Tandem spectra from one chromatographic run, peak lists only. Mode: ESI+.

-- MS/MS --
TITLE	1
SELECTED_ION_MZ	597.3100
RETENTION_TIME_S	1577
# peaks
• 239.1592=108
• 267.1324=174
• 295.2255=93
• 341.1452=87
• 355.3181=79
• 359.2882=90
• 403.3998=102
• 405.4621=81
• 415.3182=117
• 450.3436=117
• 455.4346=82
• 457.2763=115
• 458.0135=86
• 467.4113=146
• 477.4532=111
• 479.2012=106
• 499.3949=111
• 503.0945=148
• 509.3327=84
• 512.2119=404
• 519.6682=109
• 522.7625=91
• 523.5234=79
• 534.4258=119
• 537.2542=569
• 538.1794=150
• 539.3121=566
• 541.2847=369
• 560.0627=85
• 561.1942=380
• 562.0635=125
• 565.3497=163
• 567.4897=171
• 578.7874=163
• 579.4955=999
• 580.3595=430

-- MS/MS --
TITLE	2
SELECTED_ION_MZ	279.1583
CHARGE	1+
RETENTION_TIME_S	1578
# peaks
• 149.0229=999

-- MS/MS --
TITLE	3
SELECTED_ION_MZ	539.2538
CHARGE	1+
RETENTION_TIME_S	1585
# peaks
• 131.0220=55
• 159.1057=249
• 175.0327=90
• 231.1175=229
• 253.1728=97
• 281.2116=20
• 282.1878=52
• 283.0977=72
• 284.0291=26
• 295.1965=33
• 308.8490=21
• 327.2306=22
• 328.3017=24
• 329.3714=27
• 344.4079=24
• 349.2153=20
• 425.3718=22
• 444.6833=25
• 451.4579=27
• 454.2988=71
• 465.2550=32
• 479.1623=172
• 481.1775=80
• 483.2498=440
• 496.1513=20
• 497.3168=23
• 503.4335=59
• 506.1040=240
• 520.5546=76
• 521.5663=496
• 522.2535=999
• 522.9495=29

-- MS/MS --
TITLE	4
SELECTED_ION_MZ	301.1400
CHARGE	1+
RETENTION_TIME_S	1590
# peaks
• 109.1415=33
• 125.0778=51
• 145.1163=26
• 149.0943=119
• 155.0223=59
• 163.0981=127
• 167.1989=39
• 173.0936=28
• 175.0773=67
• 179.0954=43
• 180.1068=65
• 185.2321=26
• 202.1076=75
• 202.9411=218
• 213.1320=148
• 214.1127=28
• 217.1422=125
• 221.9503=56
• 224.2867=81
• 225.0526=45
• 227.1715=125
• 233.1165=50
• 236.0074=26
• 237.1721=96
• 239.2716=101
• 243.0631=263
• 243.9231=53
• 245.1952=293
• 255.1461=559
• 257.1477=251
• 259.1478=162
• 269.1537=50
• 273.2827=188
• 283.1342=999
• 284.1727=185
• 291.3335=89

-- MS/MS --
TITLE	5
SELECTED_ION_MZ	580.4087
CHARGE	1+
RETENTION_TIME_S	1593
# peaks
• 496.3865=999
• 497.3747=41
• 524.4263=213
• 525.2587=134
• 562.3824=86

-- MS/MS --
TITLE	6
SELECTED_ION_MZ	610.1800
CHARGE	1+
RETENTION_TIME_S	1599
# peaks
• 149.0444=192
• 167.0550=66
• 221.0837=296
• 225.0420=25
• 239.0942=182
• 281.0504=132
• 285.0087=400
• 299.0609=232
• 309.2778=114
• 310.2813=210
• 344.9752=74
• 355.0690=999
• 373.0786=27
• 400.9834=101
• 415.0349=85
• 418.9942=86
• 489.0537=22

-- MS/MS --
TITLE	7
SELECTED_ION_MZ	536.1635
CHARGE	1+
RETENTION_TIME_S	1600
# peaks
• 149.0445=580
• 167.0550=227
• 221.0838=103
• 223.0632=82
• 225.0424=73
• 239.0942=52
• 281.0504=559
• 283.0306=23
• 299.0609=999
• 326.9656=38
• 341.0170=47
• 344.9756=346
• 355.0689=25
• 359.0276=143
• 415.0353=184
• 417.8551=26

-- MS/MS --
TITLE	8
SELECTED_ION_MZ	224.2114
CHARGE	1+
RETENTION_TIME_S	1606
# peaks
• 58.0504=39
• 110.0626=309
• 111.0086=28
• 124.0564=999
• 124.9053=89
• 127.1330=60
• 138.0790=692
• 139.0631=32
• 140.1148=28
• 141.1535=84
• 152.1012=691
• 153.0951=64
• 164.1224=89
• 165.1656=56
• 167.1941=387
• 168.1473=34
• 177.0684=27
• 180.0891=21
• 182.1258=79
• 206.1429=153
• 207.2024=167
• 208.0849=25

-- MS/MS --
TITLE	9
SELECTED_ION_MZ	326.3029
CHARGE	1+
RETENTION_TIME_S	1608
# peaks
• 91.9204=39
• 95.0853=721
• 97.1010=456
• 99.0803=61
• 109.1010=772
• 110.1045=44
• 111.1167=222
• 121.1014=39
• 123.1165=364
• 137.1324=133
• 142.0478=42
• 151.1479=86
• 164.9194=72
• 166.1224=40
• 181.0004=41
• 192.9972=33
• 198.9034=35
• 214.0864=126
• 233.0351=118
• 249.2564=160
• 251.0456=71
• 267.2676=999
• 280.3012=42
• 284.2945=46
• 296.2942=113
• 298.3094=527
• 308.2940=174
• 308.3361=38

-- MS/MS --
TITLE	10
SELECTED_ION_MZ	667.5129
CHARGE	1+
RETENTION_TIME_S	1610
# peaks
• 373.0433=80
• 411.2434=156
• 427.4160=141
• 498.8348=196
• 504.2534=97
• 509.3505=97
• 527.2421=126
• 540.4669=86
• 543.5270=190
• 552.6655=368
• 554.7654=89
• 559.5209=83
• 566.1405=95
• 569.4999=152
• 577.4403=181
• 580.4636=999
• 581.4404=105
• 582.2845=373
• 583.4099=143
• 604.7054=137
• 605.6057=95
• 607.3246=491
• 608.2327=145
• 609.5379=379
• 614.8191=180
• 623.1588=201
• 624.3577=79
• 632.8609=270
• 636.7885=80
• 640.1718=111
• 642.0536=93
• 644.8735=256
• 649.4286=691
• 650.3472=595
• 655.9793=138
• 658.5117=96

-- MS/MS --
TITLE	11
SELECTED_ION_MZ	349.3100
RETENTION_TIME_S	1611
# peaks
• 99.0622=95
• 111.1190=49
• 123.1193=63
• 125.1032=40
• 135.0483=63
• 137.1390=61
• 139.1567=90
• 149.0831=125
• 151.1335=93
• 163.1698=69
• 165.2007=62
• 177.1705=72
• 181.1454=86
• 195.1701=126
• 203.2446=42
• 205.2380=68
• 209.1298=114
• 219.2480=103
• 223.1240=113
• 233.1193=386
• 247.1129=306
• 249.2986=53
• 251.1951=272
• 261.2383=85
• 265.1929=453
• 273.2864=39
• 275.2826=76
• 279.3223=318
• 281.2646=50
• 289.1797=140
• 291.3169=190
• 293.3399=220
• 305.3524=74
• 307.3203=130
• 331.3205=999
• 332.3014=88

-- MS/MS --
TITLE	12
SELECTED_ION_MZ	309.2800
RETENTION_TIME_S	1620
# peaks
• 95.1201=28
• 97.1343=48
• 109.1479=29
• 123.1388=42
• 125.1133=27
• 139.1121=27
• 141.0057=37
• 155.2010=31
• 165.1675=127
• 165.8797=23
• 169.1867=32
• 179.1747=102
• 183.1648=48
• 193.2443=51
• 197.2166=43
• 211.1966=27
• 221.2210=30
• 225.1817=77
• 233.2453=34
• 235.2905=41
• 239.2715=45
• 249.1796=46
• 253.2431=79
• 273.3090=112
• 291.3158=999
• 292.2949=42

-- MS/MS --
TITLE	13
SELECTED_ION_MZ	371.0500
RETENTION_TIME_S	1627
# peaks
• 116.9677=353
• 118.9832=29
• 159.0144=27
• 192.8967=22
• 195.0355=999
• 217.1213=25
• 268.9492=81
• 310.9959=43

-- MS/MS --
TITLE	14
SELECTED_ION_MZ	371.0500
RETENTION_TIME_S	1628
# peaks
• 111.0397=40
• 128.9951=70
• 132.9996=50
• 147.0792=76
• 161.0281=31
• 177.2079=32
• 195.1265=254
• 198.1757=41
• 203.2348=58
• 231.0522=64
• 237.1950=31
• 241.1615=67
• 253.0777=46
• 259.1488=212
• 261.2501=27
• 265.1065=55
• 271.1081=38
• 285.9569=48
• 294.8921=122
• 297.1875=44
• 311.1787=201
• 312.1119=43
• 313.1484=95
• 314.2957=42
• 315.2987=272
• 325.3909=40
• 327.2109=51
• 328.9876=999
• 335.2411=33
• 339.0899=36
• 342.4119=54
• 350.2776=38
• 352.4071=232
• 353.3193=806
• 355.1935=398
• 362.8436=37

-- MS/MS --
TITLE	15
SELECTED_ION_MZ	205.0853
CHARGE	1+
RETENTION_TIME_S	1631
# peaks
• 97.0770=105
• 113.0759=60
• 123.1288=133
• 134.1768=58
• 140.0768=61
• 141.0129=35
• 145.0141=196
• 146.8842=233
• 149.1463=999
• 162.0272=63
• 163.0471=914
• 163.9249=146
• 177.1434=91
• 188.0315=76
• 202.9578=31

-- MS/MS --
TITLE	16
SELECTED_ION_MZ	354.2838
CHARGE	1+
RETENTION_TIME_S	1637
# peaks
• 103.0056=999
• 118.1313=27
• 175.0329=631
• 295.1874=22
• 318.3886=32
• 319.2983=30
• 326.3418=219
• 336.2824=363
• 337.2283=413

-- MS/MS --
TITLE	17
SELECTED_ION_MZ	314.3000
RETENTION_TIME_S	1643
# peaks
• 95.0853=14
• 97.1009=13
• 202.9204=20
• 283.2623=517
• 286.3104=14
• 296.2941=38
• 296.3317=15
• 314.3045=999

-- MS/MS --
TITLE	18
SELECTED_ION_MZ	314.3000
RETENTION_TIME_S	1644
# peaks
• 182.1571=33
• 203.1848=21
• 208.1966=23
• 229.0002=21
• 242.2878=53
• 254.2522=125
• 255.0297=37
• 261.8786=31
• 271.3029=35
• 283.2975=999
• 296.3655=317
• 297.3164=179

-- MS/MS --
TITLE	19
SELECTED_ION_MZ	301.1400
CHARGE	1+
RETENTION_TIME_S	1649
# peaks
• 57.0757=142
• 83.1020=54
• 135.0981=82
• 140.1411=382
• 144.1466=56
• 145.0678=101
• 146.0987=36
• 151.1410=182
• 163.1417=82
• 171.0493=186
• 173.1348=110
• 179.1771=152
• 189.0152=88
• 196.9833=62
• 203.1049=55
• 211.1251=81
• 217.0659=391
• 218.1214=173
• 226.2556=46
• 227.2226=68
• 228.1732=52
• 231.2054=232
• 236.9360=81
• 241.1934=172
• 243.0630=231
• 251.0090=224
• 256.1808=471
• 256.8484=62
• 257.7438=242
• 259.2681=566
• 265.2813=125
• 271.2831=227
• 273.2019=82
• 277.2732=96
• 283.2557=999
• 284.1280=517

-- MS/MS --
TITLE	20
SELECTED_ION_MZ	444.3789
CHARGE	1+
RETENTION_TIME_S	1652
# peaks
• 141.0620=32
• 176.8593=30
• 179.0551=69
• 180.9534=34
• 242.1763=44
• 282.3355=38
• 311.3435=999
• 317.2687=38
• 318.2300=63
• 323.1464=73
• 325.3893=216
• 332.1674=50
• 341.1819=38
• 345.2657=71
• 347.1894=41
• 358.3218=33
• 359.2277=218
• 360.1051=49
• 371.1284=43
• 371.9723=46
• 381.2743=107
• 383.7751=78
• 384.3792=86
• 385.2617=50
• 388.2397=51
• 389.3278=72
• 394.3414=30
• 398.2815=38
• 399.4733=33
• 408.4756=65
• 409.2921=64
• 410.6860=31
• 426.3084=518
• 427.2836=666
• 428.1590=54
• 429.2228=37

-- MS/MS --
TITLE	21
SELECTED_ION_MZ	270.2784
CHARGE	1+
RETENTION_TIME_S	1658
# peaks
• 158.1575=56
• 170.1703=28
• 185.1087=27
• 195.2097=25
• 206.9674=60
• 210.1547=54
• 210.9972=29
• 212.1595=41
• 224.2621=44
• 228.1904=999
• 228.9767=48
• 234.2650=52
• 252.2927=246
• 253.1862=157
• 270.2792=238

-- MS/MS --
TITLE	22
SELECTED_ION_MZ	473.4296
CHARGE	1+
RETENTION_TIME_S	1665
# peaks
• 135.1435=63
• 163.1388=60
• 173.2044=61
• 175.2227=61
• 195.2144=76
• 209.1870=54
• 221.1661=87
• 228.2403=76
• 229.1833=57
• 237.1988=64
• 239.2221=61
• 244.2392=316
• 285.2269=57
• 286.2898=81
• 315.2508=55
• 320.6585=54
• 339.3114=55
• 347.0393=90
• 357.3100=55
• 385.3634=81
• 386.2396=86
• 388.1421=160
• 389.2017=168
• 403.3594=68
• 411.0128=77
• 413.2837=145
• 414.0864=108
• 415.3158=187
• 416.3660=99
• 417.3604=427
• 429.5273=91
• 437.4204=105
• 438.5135=84
• 445.4270=87
• 455.3625=999
• 456.4510=510

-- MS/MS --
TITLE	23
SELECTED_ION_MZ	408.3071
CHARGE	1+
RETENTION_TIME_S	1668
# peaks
• 220.1187=165
• 221.1313=962
• 222.1318=204
• 248.1997=92
• 249.1405=372
• 250.1549=999
• 250.8797=56
• 266.1699=773
• 267.1959=58
• 294.1776=60
• 295.1391=24
• 334.3345=82
• 362.3256=739
• 363.1419=32
• 389.3884=52
• 390.3433=111
• 391.3492=32
• 406.3197=198

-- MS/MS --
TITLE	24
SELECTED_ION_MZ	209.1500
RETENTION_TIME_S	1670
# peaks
• 81.1053=71
• 107.1083=34
• 109.1149=48
• 111.0500=52
• 125.1057=41
• 127.1226=24
• 131.0527=26
• 133.1209=35
• 147.1205=51
• 149.1167=158
• 153.1154=49
• 163.1659=145
• 166.1379=49
• 167.1329=56
• 173.1809=691
• 191.1934=999
• 192.2176=104

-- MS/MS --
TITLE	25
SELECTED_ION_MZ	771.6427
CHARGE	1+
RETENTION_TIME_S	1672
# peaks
• 340.3847=213
• 349.7430=182
• 386.3629=215
• 465.4360=199
• 480.1690=214
• 481.2832=204
• 507.4390=208
• 510.4295=284
• 511.7007=357
• 519.2905=216
• 546.4750=321
• 561.7123=257
• 564.7659=174
• 582.8321=271
• 583.7691=206
• 589.3675=207
• 592.5254=217
• 621.9016=261
• 628.6843=186
• 629.4508=455
• 630.7476=294
• 644.7141=288
• 650.4619=178
• 651.3581=211
• 655.3145=182
• 686.3661=902
• 687.4023=866
• 695.5715=359
• 709.5686=467
• 712.5791=281
• 713.6307=675
• 714.5396=233
• 727.7161=329
• 740.5422=376
• 753.4852=999
• 754.6876=841

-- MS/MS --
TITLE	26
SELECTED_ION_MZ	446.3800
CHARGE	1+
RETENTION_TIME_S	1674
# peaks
• 132.1618=22
• 177.0647=20
• 179.0029=28
• 245.2589=63
• 288.2767=41
• 307.0284=41
• 327.3171=21
• 349.2867=38
• 361.1600=59
• 386.3630=46
• 387.3977=60
• 388.2563=39
• 390.3907=37
• 405.0523=22
• 410.3347=21
• 411.3739=46
• 428.3480=236
• 429.9346=999
• 431.3070=43

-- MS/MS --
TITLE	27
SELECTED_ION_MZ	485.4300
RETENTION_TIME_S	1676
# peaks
• 100.1010=808
• 123.1361=51
• 131.1084=90
• 133.1398=60
• 163.1652=150
• 173.1786=409
• 181.1827=67
• 191.1017=50
• 198.1327=278
• 208.1799=84
• 209.1712=149
• 226.2054=195
• 227.2239=88
• 228.2128=242
• 244.1375=999
• 247.1826=50
• 281.2278=48
• 298.1990=374
• 326.2956=142
• 327.3559=151
• 340.3973=83
• 379.1341=53
• 383.2143=52
• 386.3460=52
• 400.1225=84
• 411.2571=45
• 423.1981=48
• 425.2625=241
• 427.2762=96
• 429.2797=97
• 439.4462=80
• 449.3995=54
• 450.1271=51
• 457.4360=50
• 467.4243=454
• 468.3685=280

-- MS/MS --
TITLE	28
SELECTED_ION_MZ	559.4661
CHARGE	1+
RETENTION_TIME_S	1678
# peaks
• 156.0826=121
• 174.2033=251
• 239.1477=52
• 247.1696=60
• 271.0811=45
• 318.2829=49
• 372.0861=62
• 373.3254=57
• 377.3474=45
• 391.4355=82
• 402.9857=57
• 413.3406=86
• 421.1100=92
• 429.3246=72
• 433.2893=56
• 457.3238=54
• 462.4349=45
• 475.0287=96
• 483.3976=75
• 484.4344=55
• 499.2933=67
• 500.3013=165
• 501.4015=207
• 508.6769=54
• 512.7657=61
• 514.6652=69
• 515.4489=126
• 516.2112=79
• 522.6998=121
• 523.4098=53
• 524.2546=187
• 541.4249=999
• 542.4891=719
• 543.4088=87
• 548.3882=75
• 550.4692=104

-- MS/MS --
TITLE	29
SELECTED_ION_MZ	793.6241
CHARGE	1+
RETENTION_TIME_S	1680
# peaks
• 349.4290=200
• 386.1846=92
• 411.4505=210
• 423.3153=128
• 425.0676=295
• 475.5039=137
• 483.5790=121
• 513.5967=88
• 522.5447=107
• 523.5183=159
• 549.4268=104
• 563.6085=167
• 593.7583=152
• 606.5840=115
• 608.6726=289
• 629.5917=126
• 653.4141=208
• 669.8274=242
• 674.5085=225
• 695.7170=314
• 700.9315=174
• 705.6548=142
• 706.3748=88
• 708.2327=218
• 709.3591=139
• 713.7946=100
• 719.3202=127
• 731.1411=204
• 732.2830=209
• 733.4611=586
• 737.4528=97
• 747.4373=133
• 750.4838=250
• 766.0471=119
• 775.6206=999
• 776.6550=333

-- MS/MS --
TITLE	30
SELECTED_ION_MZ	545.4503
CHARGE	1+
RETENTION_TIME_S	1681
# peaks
• 160.2065=467
• 209.1288=65
• 319.7368=133
• 331.3121=52
• 339.3523=50
• 348.3636=63
• 357.1629=52
• 364.2893=55
• 379.3669=57
• 391.2622=88
• 397.4696=155
• 407.4571=72
• 425.2525=102
• 429.4659=59
• 432.5116=69
• 445.4190=82
• 448.3113=81
• 457.3145=60
• 458.2619=59
• 460.2485=69
• 461.4374=71
• 463.3809=71
• 471.4276=97
• 482.2322=68
• 485.2741=264
• 486.5485=155
• 487.4841=172
• 489.3638=115
• 492.4063=94
• 502.4550=152
• 509.4615=214
• 510.4389=196
• 511.3915=110
• 527.4089=999
• 528.4941=355
• 536.9352=72

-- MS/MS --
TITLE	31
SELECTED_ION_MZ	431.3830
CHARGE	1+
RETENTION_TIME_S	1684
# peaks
• 95.0894=27
• 107.1462=28
• 123.1493=28
• 147.0492=30
• 149.1351=65
• 151.0913=31
• 163.1324=121
• 173.2168=186
• 191.1321=77
• 198.2288=41
• 209.1548=206
• 226.2145=59
• 228.2556=157
• 229.1465=27
• 237.0565=27
• 244.1714=999
• 245.2565=28
• 272.3082=31
• 287.1864=48
• 289.2308=42
• 293.0850=45
• 311.2740=43
• 312.3269=180
• 318.8825=161
• 320.8942=358
• 342.1497=30
• 343.1238=152
• 371.1531=107
• 373.3516=124
• 375.2712=52
• 386.3667=67
• 387.2652=29
• 395.3201=48
• 403.3556=54
• 413.2812=575
• 414.4017=97

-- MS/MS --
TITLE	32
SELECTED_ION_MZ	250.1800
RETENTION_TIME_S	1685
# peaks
• 111.0826=97
• 124.1565=62
• 124.9531=35
• 126.1049=39
• 132.0829=699
• 133.1734=883
• 162.1746=37
• 167.0378=172
• 169.0773=28
• 172.1726=166
• 179.1987=446
• 179.9875=129
• 187.2397=43
• 190.1819=96
• 192.1522=41
• 193.2200=999
• 194.1810=174
• 195.2033=128
• 205.2027=34
• 207.2125=208
• 222.1841=195
• 232.2502=876
• 233.2374=358
• 235.0873=28

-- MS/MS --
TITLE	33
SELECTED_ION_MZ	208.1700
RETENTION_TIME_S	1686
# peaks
• 58.0882=35
• 111.9212=20
• 124.1628=26
• 128.1184=47
• 165.1798=56
• 173.1772=202
• 189.9598=104
• 191.0890=999

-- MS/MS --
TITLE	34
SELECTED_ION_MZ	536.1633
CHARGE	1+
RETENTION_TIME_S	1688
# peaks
• 149.0445=497
• 167.0550=198
• 221.0836=100
• 223.0629=101
• 225.0425=41
• 239.0942=68
• 281.0503=528
• 299.0608=999
• 326.9650=28
• 341.0169=69
• 344.9755=235
• 355.0674=22
• 359.0273=140
• 415.0351=375
• 417.8545=23

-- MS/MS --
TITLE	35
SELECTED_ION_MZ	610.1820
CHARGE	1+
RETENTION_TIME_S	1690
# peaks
• 149.0445=152
• 167.0550=52
• 221.0838=255
• 225.0423=32
• 239.0943=161
• 281.0503=122
• 285.0088=304
• 299.0608=217
• 344.9749=52
• 355.0690=999
• 400.9835=93
• 415.0352=95
• 418.9936=85

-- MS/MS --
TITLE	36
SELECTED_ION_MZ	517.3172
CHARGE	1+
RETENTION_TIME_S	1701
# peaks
• 117.1250=122
• 243.1123=59
• 297.3057=91
• 311.2536=123
• 321.2168=219
• 323.1782=999
• 353.3813=67
• 355.2500=82
• 356.4179=78
• 369.3076=96
• 371.3892=107
• 375.2599=61
• 379.3880=63
• 387.1851=183
• 389.0961=63
• 391.2730=108
• 401.4055=67
• 417.3970=69
• 429.4273=115
• 432.3363=177
• 439.5251=111
• 441.3127=78
• 443.6830=61
• 452.8553=80
• 457.1833=335
• 458.6855=132
• 459.5543=281
• 461.4327=129
• 471.5525=73
• 473.3582=164
• 481.5632=177
• 485.3930=78
• 498.2208=140
• 499.4467=859
• 500.4232=405
• 509.0562=139

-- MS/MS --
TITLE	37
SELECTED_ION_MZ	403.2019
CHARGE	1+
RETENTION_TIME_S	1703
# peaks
• 283.2766=23
• 291.1249=62
• 329.2329=82
• 345.3049=23
• 347.1717=999
• 348.3224=38
• 361.2658=26
• 385.3608=129
• 386.2159=29

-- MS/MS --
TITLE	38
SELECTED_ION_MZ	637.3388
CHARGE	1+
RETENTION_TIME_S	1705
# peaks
• 165.0307=143
• 229.0982=24
• 239.0822=22
• 241.0618=71
• 297.1242=120
• 353.1868=999
• 393.0851=35
• 525.1522=40
• 525.2203=233
• 581.1996=70
• 581.2820=938
• 637.3413=987

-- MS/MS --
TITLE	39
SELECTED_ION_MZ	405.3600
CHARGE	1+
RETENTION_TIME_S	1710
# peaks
• 89.0420=136
• 133.0120=183
• 151.1591=24
• 177.1635=154
• 195.1485=999
• 211.2508=36
• 251.1286=26
• 299.2752=249
• 317.3188=27
• 321.1228=26
• 343.2780=53
• 347.3492=31
• 349.3056=64
• 361.3372=74
• 369.2328=28
• 387.3359=260
• 388.3228=31

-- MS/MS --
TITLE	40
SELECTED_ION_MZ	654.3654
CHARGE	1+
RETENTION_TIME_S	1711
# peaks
• 255.2333=57
• 368.3032=36
• 391.1688=28
• 436.4695=29
• 448.3251=27
• 493.3896=27
• 513.5548=65
• 534.6275=31
• 538.3974=32
• 542.5098=54
• 547.2238=35
• 553.0283=33
• 567.7546=31
• 569.3588=164
• 570.2079=72
• 578.6725=37
• 580.4935=32
• 581.4289=27
• 591.3928=63
• 593.4097=30
• 595.4625=51
• 596.4894=143
• 597.3979=142
• 598.4045=604
• 599.2227=67
• 600.1307=29
• 608.7502=44
• 610.0538=38
• 612.4631=32
• 616.1549=48
• 618.4813=54
• 619.1925=41
• 622.5266=59
• 636.7519=430
• 637.4253=999
• 638.2955=58

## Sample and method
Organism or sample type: Homo sapiens
Mass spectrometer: LTQ Orbitrap Velos
Treatment: mock infection
Method: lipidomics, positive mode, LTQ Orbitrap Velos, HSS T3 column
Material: primary human airway epithelial cells
Extract: MPLEx chloroform/methanol, organic phase
Time: 48 h
Study: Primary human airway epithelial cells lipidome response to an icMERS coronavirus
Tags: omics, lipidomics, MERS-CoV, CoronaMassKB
